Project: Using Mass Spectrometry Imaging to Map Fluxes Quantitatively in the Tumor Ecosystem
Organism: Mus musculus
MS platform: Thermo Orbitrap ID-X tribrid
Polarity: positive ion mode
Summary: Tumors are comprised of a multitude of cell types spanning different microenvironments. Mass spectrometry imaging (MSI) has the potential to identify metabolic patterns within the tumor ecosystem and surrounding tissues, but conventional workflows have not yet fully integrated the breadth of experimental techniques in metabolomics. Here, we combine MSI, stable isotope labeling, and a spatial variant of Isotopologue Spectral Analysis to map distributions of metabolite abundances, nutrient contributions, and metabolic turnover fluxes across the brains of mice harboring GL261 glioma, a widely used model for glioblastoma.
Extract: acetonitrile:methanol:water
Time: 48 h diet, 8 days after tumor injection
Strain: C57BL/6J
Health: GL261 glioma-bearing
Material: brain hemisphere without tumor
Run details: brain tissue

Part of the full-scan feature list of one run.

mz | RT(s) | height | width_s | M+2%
432.280 | 136 | 5.7e3 | 15 | -
129.102 | 136 | 5.7e3 | 20 | -
116.037 | 136 | 5.6e3 | 15 | -
75.010 | 136 | 5.3e3 | 19 | -
90.055 | 136 | 4.6e3 | 13 | -
93.034 | 136 | 4.2e3 | 17 | -
264.101 | 136 | 3.7e3 | 9 | -
95.060 | 138 | 2.5e4 | 9 | -
151.061 | 138 | 1.0e4 | 18 | -
89.060 | 138 | 6.7e3 | 15 | -
255.145 | 138 | 5.5e3 | 13 | -
119.035 | 138 | 3.7e3 | 13 | -
240.102 | 138 | 3.5e3 | 11 | -
80.024 | 140 | 5.1e3 | 15 | -
131.118 | 140 | 5.0e3 | 9 | -
278.117 | 140 | 4.8e3 | 11 | -
132.066 | 140 | 4.3e3 | 13 | -
146.027 | 140 | 4.1e3 | 8 | -
104.071 | 142 | 3.3e4 | 44 | -
326.196 | 142 | 8.4e3 | 15 | -
244.154 | 142 | 6.6e3 | 9 | -
245.150 | 142 | 5.6e3 | 17 | -
141.065 | 144 | 6.4e4 | 22 | -
137.065 | 144 | 1.7e4 | 11 | -
469.938 | 144 | 9.0e3 | 15 | -
189.039 | 144 | 7.4e3 | 8 | -
82.048 | 144 | 7.3e3 | 24 | -
193.143 | 144 | 6.5e3 | 13 | -
137.058 | 144 | 4.9e3 | 8 | -
126.055 | 144 | 2.6e3 | 11 | -
95.059 | 145 | 1.3e4 | 10 | -
130.159 | 147 | 2.8e4 | 35 | -
195.123 | 147 | 1.1e4 | 17 | -
90.021 | 147 | 6.6e3 | 13 | -
155.033 | 149 | 2.3e4 | 20 | -
377.146 | 151 | 3.4e4 | 9 | -
146.980 | 151 | 3.3e4 | 51 | -
106.052 | 151 | 2.0e4 | 23 | -
171.113 | 153 | 6.0e4 | 47 | -
67.026 | 153 | 5.7e4 | 11 | -
136.058 | 153 | 4.2e4 | 12 | -
214.091 | 153 | 2.9e4 | 22 | -
203.085 | 153 | 2.4e4 | 16 | -
90.091 | 153 | 2.0e4 | 11 | -
121.086 | 153 | 1.8e4 | 9 | -
472.037 | 155 | 3.0e4 | 14 | -
468.065 | 155 | 2.3e4 | 14 | -
202.043 | 156 | 6.0e4 | 11 | -
102.128 | 156 | 5.7e4 | 97 | -
346.081 | 156 | 5.5e4 | 12 | -
104.037 | 156 | 4.7e4 | 84 | -
194.085 | 156 | 4.6e4 | 35 | -
542.191 | 156 | 4.5e4 | 11 | -
268.084 | 156 | 4.4e4 | 18 | -
461.181 | 156 | 3.8e4 | 14 | -
449.058 | 156 | 3.4e4 | 12 | -
725.138 | 156 | 3.2e4 | 14 | -
268.141 | 156 | 2.1e4 | 14 | -
371.081 | 156 | 1.9e4 | 21 | -
109.051 | 156 | 1.4e4 | 14 | -
155.034 | 158 | 5.9e4 | 14 | -
138.091 | 158 | 2.6e4 | 29 | -
294.100 | 158 | 2.6e4 | 18 | -
202.180 | 158 | 2.5e4 | 78 | -
67.276 | 158 | 2.1e4 | 18 | -
528.032 | 160 | 4.0e4 | 20 | -
130.159 | 160 | 3.4e4 | 11 | -
132.056 | 160 | 1.9e4 | 42 | -
112.050 | 160 | 1.3e4 | 25 | -
93.040 | 162 | 3.6e4 | 14 | -
105.045 | 165 | 4.4e4 | 14 | -
132.056 | 167 | 1.8e4 | 13 | -
88.112 | 167 | 1.5e4 | 21 | -
283.140 | 167 | 1.5e4 | 9 | -
359.103 | 167 | 1.4e4 | 11 | -
748.527 | 167 | 1.4e4 | 11 | -
103.075 | 167 | 1.3e4 | 9 | -
790.559 | 167 | 8.5e3 | 19 | -
661.200 | 169 | 4.3e4 | 9 | -
290.086 | 169 | 2.9e4 | 11 | -
115.063 | 169 | 1.9e4 | 9 | -
728.559 | 169 | 1.2e4 | 6 | -
199.180 | 169 | 9.7e3 | 24 | -
123.080 | 169 | 7.4e3 | 7 | -
758.570 | 169 | 7.2e3 | 30 | -
835.604 | 169 | 6.6e3 | 21 | -
130.159 | 171 | 2.2e4 | 23 | -
808.584 | 171 | 1.1e4 | 36 | -
118.123 | 171 | 1.1e4 | 9 | -
828.692 | 171 | 1.0e4 | 17 | -
363.178 | 171 | 9.1e3 | 22 | -
92.032 | 171 | 6.6e3 | 17 | -
115.068 | 172 | 1.5e4 | 17 | -
121.086 | 172 | 1.1e4 | 11 | -
368.137 | 174 | 1.0e4 | 15 | -
130.050 | 174 | 9.8e3 | 17 | -
257.149 | 174 | 3.7e3 | 23 | -
210.134 | 176 | 2.7e4 | 22 | -
166.072 | 176 | 1.8e4 | 8 | -
325.154 | 176 | 9.2e3 | 15 | -
103.075 | 176 | 9.1e3 | 13 | -
121.966 | 176 | 7.8e3 | 11 | -
74.060 | 176 | 3.8e3 | 11 | -
403.233 | 176 | 3.3e3 | 17 | -
212.092 | 178 | 5.3e4 | 8 | -
276.180 | 178 | 9.9e3 | 21 | -
118.086 | 178 | 6.5e3 | 11 | -
148.097 | 178 | 4.5e3 | 11 | -
759.572 | 178 | 3.7e3 | 13 | -
190.107 | 180 | 1.2e4 | 21 | -
93.045 | 180 | 1.0e4 | 19 | -
800.661 | 180 | 1.0e4 | 26 | -
666.586 | 180 | 9.0e3 | 65 | -
172.116 | 180 | 7.1e3 | 40 | -
488.358 | 180 | 6.5e3 | 19 | -
131.118 | 180 | 6.2e3 | 19 | -
221.119 | 180 | 5.7e3 | 10 | -
188.070 | 180 | 5.4e3 | 19 | -
86.060 | 180 | 5.3e3 | 17 | -
90.055 | 180 | 5.2e3 | 13 | -
88.076 | 180 | 5.2e3 | 15 | -
765.525 | 180 | 4.7e3 | 36 | -
274.164 | 180 | 4.4e3 | 19 | -
794.561 | 180 | 3.9e3 | 38 | -
744.554 | 180 | 3.9e3 | 34 | -
112.076 | 180 | 3.6e3 | 32 | -
150.091 | 180 | 3.1e3 | 25 | -
365.207 | 180 | 2.8e3 | 21 | -
692.601 | 180 | 2.8e3 | 19 | -
138.066 | 180 | 2.7e3 | 13 | -
228.196 | 180 | 2.7e3 | 15 | -
105.045 | 182 | 5.3e4 | 87 | -
146.980 | 182 | 2.9e4 | 28 | -
271.092 | 182 | 2.4e4 | 15 | -
89.060 | 182 | 8.3e3 | 26 | -
123.080 | 182 | 7.4e3 | 15 | -
90.021 | 182 | 7.4e3 | 17 | -
189.087 | 182 | 7.2e3 | 11 | -
84.044 | 182 | 5.3e3 | 11 | -
139.050 | 182 | 5.0e3 | 12 | -
75.010 | 182 | 4.7e3 | 15 | -
110.060 | 182 | 4.4e3 | 15 | -
146.027 | 182 | 4.3e3 | 8 | -
468.390 | 182 | 4.2e3 | 21 | -
124.076 | 182 | 3.7e3 | 15 | -
576.410 | 182 | 3.2e3 | 21 | -
113.071 | 182 | 2.9e3 | 19 | -
833.588 | 182 | 2.5e3 | 15 | -
166.072 | 184 | 6.8e4 | 10 | -
330.060 | 184 | 6.6e4 | 21 | -
127.073 | 184 | 2.7e4 | 21 | -
332.331 | 184 | 2.7e4 | 57 | -
762.598 | 184 | 1.6e4 | 36 | -
267.059 | 184 | 1.1e4 | 13 | -
74.060 | 184 | 7.7e3 | 13 | -
179.048 | 184 | 7.6e3 | 26 | -
126.066 | 184 | 6.4e3 | 13 | -
118.123 | 184 | 5.9e3 | 17 | -
107.060 | 184 | 5.5e3 | 30 | -
469.938 | 184 | 5.3e3 | 13 | -
400.244 | 184 | 4.7e3 | 21 | -
749.531 | 184 | 4.4e3 | 25 | -
151.096 | 184 | 4.2e3 | 11 | -
424.363 | 184 | 4.1e3 | 51 | -
162.022 | 184 | 3.7e3 | 17 | -
751.546 | 184 | 3.6e3 | 11 | -
778.573 | 184 | 3.4e3 | 21 | -
338.341 | 184 | 2.7e3 | 38 | -
149.023 | 184 | 2.5e3 | 15 | -
250.051 | 184 | 2.4e3 | 15 | -
331.057 | 184 | 2.3e3 | 13 | -
123.055 | 186 | 5.1e4 | 21 | -
150.112 | 186 | 1.4e4 | 13 | -
95.060 | 186 | 6.6e3 | 8 | -
99.055 | 186 | 5.3e3 | 8 | -
532.384 | 186 | 4.3e3 | 38 | -
332.185 | 186 | 4.0e3 | 11 | -
93.034 | 186 | 3.7e3 | 8 | -
240.142 | 186 | 3.6e3 | 13 | -
132.066 | 186 | 3.4e3 | 21 | -
400.305 | 186 | 3.4e3 | 13 | -
759.638 | 186 | 3.2e3 | 15 | -
115.075 | 186 | 3.1e3 | 13 | -
152.082 | 186 | 2.3e3 | 17 | -
93.040 | 188 | 3.6e4 | 70 | -
665.583 | 188 | 1.8e4 | 79 | -
114.091 | 188 | 1.7e4 | 8 | -
245.077 | 188 | 1.4e4 | 11 | -
132.056 | 188 | 1.3e4 | 13 | -
88.112 | 188 | 1.3e4 | 42 | -
732.554 | 188 | 1.0e4 | 32 | -
90.091 | 188 | 9.4e3 | 9 | -
103.075 | 188 | 7.8e3 | 8 | -
116.071 | 188 | 6.5e3 | 11 | -
324.129 | 188 | 6.2e3 | 15 | -
128.071 | 188 | 4.6e3 | 11 | -
201.087 | 188 | 4.5e3 | 11 | -
371.315 | 188 | 4.4e3 | 13 | -
96.044 | 188 | 3.7e3 | 15 | -
87.044 | 188 | 3.6e3 | 21 | -
